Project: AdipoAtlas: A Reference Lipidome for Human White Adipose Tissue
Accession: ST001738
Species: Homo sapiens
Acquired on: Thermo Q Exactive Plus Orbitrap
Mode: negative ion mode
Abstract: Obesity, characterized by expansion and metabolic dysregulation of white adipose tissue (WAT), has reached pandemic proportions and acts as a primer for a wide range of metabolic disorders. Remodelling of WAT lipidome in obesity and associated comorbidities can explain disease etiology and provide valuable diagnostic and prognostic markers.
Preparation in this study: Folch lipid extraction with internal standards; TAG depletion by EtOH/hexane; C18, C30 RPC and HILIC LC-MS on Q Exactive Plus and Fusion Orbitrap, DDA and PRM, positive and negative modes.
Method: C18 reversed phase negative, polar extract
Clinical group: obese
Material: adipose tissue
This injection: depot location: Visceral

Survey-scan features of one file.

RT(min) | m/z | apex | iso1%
4.04 | 221.155 | 7.5e4 | -
4.04 | 243.196 | 4.2e4 | -
4.04 | 411.197 | 3.9e4 | -
4.05 | 294.953 | 1.2e5 | -
4.07 | 354.204 | 9.7e4 | -
4.08 | 295.228 | 7.8e5 | 17
4.08 | 421.188 | 7.2e4 | -
4.08 | 363.215 | 6.6e4 | -
4.11 | 206.973 | 9.3e5 | -
4.11 | 353.200 | 6.2e5 | -
4.11 | 288.937 | 9.7e4 | -
4.18 | 277.181 | 2.8e5 | 19
4.22 | 512.299 | 6.9e4 | -
4.23 | 293.212 | 6.4e4 | -
4.24 | 356.924 | 4.3e4 | -
4.24 | 387.215 | 6.0e4 | 23
4.24 | 343.228 | 4.9e4 | 35
4.25 | 319.228 | 5.4e5 | 22
4.25 | 387.156 | 4.0e4 | -
4.33 | 206.973 | 9.0e5 | -
4.33 | 397.226 | 2.9e5 | 20
4.34 | 421.227 | 2.7e5 | 22
4.37 | 339.218 | 6.6e4 | -
4.37 | 234.150 | 3.6e4 | -
4.41 | 461.159 | 6.4e4 | 25
4.42 | 529.146 | 3.8e4 | -
4.43 | 112.040 | 6.3e5 | -
4.43 | 330.207 | 2.9e5 | 21
4.43 | 393.172 | 1.9e5 | 21
4.44 | 134.865 | 7.1e5 | -
4.45 | 170.833 | 6.6e4 | -
4.46 | 288.936 | 1.0e5 | -
4.47 | 113.044 | 3.9e4 | -
4.48 | 441.253 | 1.4e5 | 23
4.48 | 172.958 | 4.2e4 | -
4.51 | 250.145 | 9.3e5 | 14
4.52 | 206.973 | 8.4e5 | -
4.55 | 206.973 | 9.2e5 | -
4.56 | 485.279 | 7.4e4 | 26
4.57 | 297.243 | 1.9e5 | 22
4.58 | 288.936 | 8.7e4 | -
4.58 | 378.157 | 4.3e4 | -
4.59 | 361.167 | 1.7e5 | 17
4.59 | 429.154 | 5.3e4 | -
4.62 | 538.315 | 2.9e5 | 27
4.62 | 319.228 | 2.3e5 | -
4.62 | 529.305 | 3.9e4 | -
4.64 | 206.973 | 8.5e5 | -
4.65 | 320.231 | 5.3e4 | -
4.65 | 507.273 | 4.2e4 | 31
4.65 | 356.924 | 4.1e4 | -
4.68 | 206.973 | 8.8e5 | -
4.70 | 288.936 | 9.6e4 | -
4.72 | 321.243 | 6.9e4 | 22
4.73 | 271.228 | 4.1e4 | -
4.81 | 358.210 | 8.4e4 | -
4.82 | 612.331 | 4.9e4 | 38
4.83 | 357.207 | 3.3e5 | -
4.83 | 478.118 | 9.6e4 | -
4.84 | 206.973 | 8.5e5 | -
4.84 | 288.936 | 9.6e4 | -
4.84 | 526.315 | 4.3e4 | -
4.88 | 134.875 | 4.9e4 | -
4.95 | 443.197 | 6.1e4 | 26
4.96 | 249.149 | 1.2e5 | -
4.96 | 414.244 | 6.4e4 | 27
4.96 | 433.169 | 5.3e4 | -
4.96 | 423.140 | 3.9e4 | -
4.97 | 158.975 | 8.4e5 | -
4.98 | 136.872 | 5.2e4 | -
5.00 | 328.192 | 1.3e5 | 19
5.00 | 257.212 | 3.7e4 | -
5.01 | 510.090 | 4.0e4 | -
5.07 | 588.331 | 5.0e5 | 30
5.08 | 500.278 | 1.7e5 | 29
5.08 | 656.318 | 6.3e4 | -
5.08 | 257.176 | 5.8e4 | -
5.08 | 345.228 | 5.4e4 | -
5.08 | 389.254 | 5.1e4 | -
5.09 | 385.140 | 8.6e4 | 23
5.10 | 433.280 | 3.8e4 | -
5.15 | 319.228 | 4.3e4 | -
5.17 | 446.146 | 3.7e4 | -
5.21 | 206.972 | 8.0e5 | -
5.21 | 526.315 | 1.8e5 | 31
5.21 | 632.318 | 1.6e5 | 29
5.21 | 700.305 | 6.3e4 | 39
5.25 | 295.228 | 8.3e4 | 23
5.25 | 476.278 | 6.2e4 | -
5.26 | 347.171 | 6.8e4 | -
5.27 | 206.972 | 7.9e5 | -
5.29 | 205.839 | 6.2e4 | -
5.30 | 415.225 | 3.7e4 | -
5.31 | 134.865 | 7.2e5 | -
5.31 | 264.160 | 3.7e5 | 16
5.32 | 339.200 | 1.1e6 | 20
5.32 | 475.175 | 5.3e4 | -
5.33 | 407.187 | 1.3e5 | 21
5.33 | 309.186 | 4.7e4 | -
5.36 | 288.936 | 9.7e4 | -
5.36 | 169.833 | 5.6e4 | -
5.37 | 167.837 | 7.6e4 | -
5.37 | 207.837 | 6.4e4 | -
5.41 | 206.973 | 7.5e5 | -
5.46 | 271.228 | 1.7e5 | 16
5.49 | 337.205 | 4.9e5 | -
5.51 | 358.260 | 3.9e4 | -
5.51 | 328.098 | 8.8e4 | -
5.51 | 405.193 | 6.9e4 | -
5.53 | 338.209 | 8.5e4 | -
5.53 | 333.150 | 4.2e4 | -
5.55 | 242.943 | 9.8e5 | -
5.56 | 184.098 | 5.6e4 | -
5.56 | 307.195 | 4.1e4 | -
5.59 | 134.865 | 7.2e5 | -
5.59 | 388.253 | 6.2e4 | 27
5.64 | 242.943 | 1.0e6 | -
5.64 | 372.275 | 5.6e5 | 22
5.64 | 288.936 | 9.1e4 | 17
5.64 | 362.247 | 8.5e4 | 23
5.64 | 243.196 | 3.8e4 | -
5.69 | 243.953 | 4.5e4 | -
5.70 | 387.156 | 1.1e5 | 20
5.71 | 650.868 | 5.8e4 | -
5.71 | 294.953 | 1.6e5 | -
5.71 | 288.936 | 1.0e5 | -
5.73 | 416.374 | 5.9e4 | 29
5.82 | 134.865 | 7.7e5 | -
5.82 | 367.189 | 5.7e4 | 31
5.82 | 435.176 | 4.1e4 | -
5.83 | 299.201 | 7.9e4 | 21
5.84 | 676.305 | 4.5e4 | 29
5.85 | 388.343 | 7.4e4 | 27
5.86 | 541.334 | 2.0e5 | 20
5.89 | 540.331 | 7.7e5 | -
5.89 | 608.318 | 1.1e5 | -
5.90 | 590.346 | 9.1e4 | -
5.91 | 510.292 | 5.9e4 | 21
5.94 | 381.232 | 2.7e5 | 19
5.94 | 509.288 | 2.2e5 | -
6.02 | 333.220 | 3.8e4 | -
6.06 | 271.228 | 1.4e5 | 18
6.06 | 447.352 | 3.8e4 | 28
6.07 | 572.851 | 4.9e4 | -
6.08 | 386.197 | 1.1e5 | -
6.08 | 299.259 | 9.5e4 | 22
6.08 | 255.233 | 6.2e4 | -
6.09 | 206.973 | 6.8e5 | -
6.16 | 573.390 | 9.0e5 | 29
6.16 | 425.258 | 1.4e5 | -
6.16 | 641.378 | 1.3e5 | 29
6.16 | 572.384 | 5.7e4 | -
6.16 | 709.365 | 5.7e4 | 37
6.18 | 134.865 | 7.6e5 | -
6.21 | 634.334 | 4.5e4 | -
6.22 | 567.350 | 1.0e5 | 21
6.22 | 474.286 | 6.8e4 | -
6.23 | 360.275 | 6.2e4 | -
6.25 | 473.282 | 2.1e5 | -
6.27 | 134.865 | 7.7e5 | -
6.28 | 178.978 | 1.1e6 | -
6.28 | 206.973 | 7.5e5 | -
6.28 | 598.289 | 6.4e4 | -
6.28 | 485.338 | 6.0e4 | 26
6.28 | 666.277 | 4.6e4 | 31
6.28 | 608.318 | 5.2e5 | 30
6.28 | 530.302 | 9.1e4 | 29
6.28 | 469.284 | 9.0e4 | 25
6.28 | 677.309 | 7.9e4 | -
6.28 | 745.296 | 3.7e4 | -
6.32 | 670.289 | 6.1e4 | -
6.33 | 744.293 | 9.8e4 | -
6.33 | 806.263 | 6.0e4 | -
6.33 | 738.276 | 5.9e4 | 38
6.33 | 269.212 | 5.3e4 | 28
6.34 | 374.291 | 8.6e5 | 21
6.34 | 134.865 | 8.0e5 | -
6.34 | 676.305 | 2.2e5 | -
6.34 | 364.262 | 1.5e5 | 22
6.34 | 480.309 | 6.7e4 | -
6.35 | 206.972 | 7.6e5 | -
6.35 | 687.411 | 1.0e5 | 43
6.35 | 812.280 | 4.7e4 | -
6.37 | 513.310 | 4.3e4 | 40
6.38 | 281.248 | 5.9e4 | 26
6.41 | 391.225 | 1.3e5 | 23
6.41 | 452.278 | 1.0e5 | -
6.43 | 288.936 | 9.2e4 | 12
6.44 | 206.972 | 7.6e5 | -
6.51 | 206.972 | 7.6e5 | -
6.52 | 352.054 | 3.9e4 | -
6.53 | 178.978 | 1.1e6 | -
6.54 | 563.361 | 9.2e4 | -
6.54 | 699.336 | 4.2e4 | -
6.54 | 321.210 | 2.4e5 | 19
6.54 | 389.198 | 3.7e4 | -
6.55 | 641.378 | 4.8e5 | -
6.55 | 839.323 | 4.5e4 | -
6.59 | 703.348 | 6.3e4 | -
6.59 | 513.368 | 5.0e4 | -
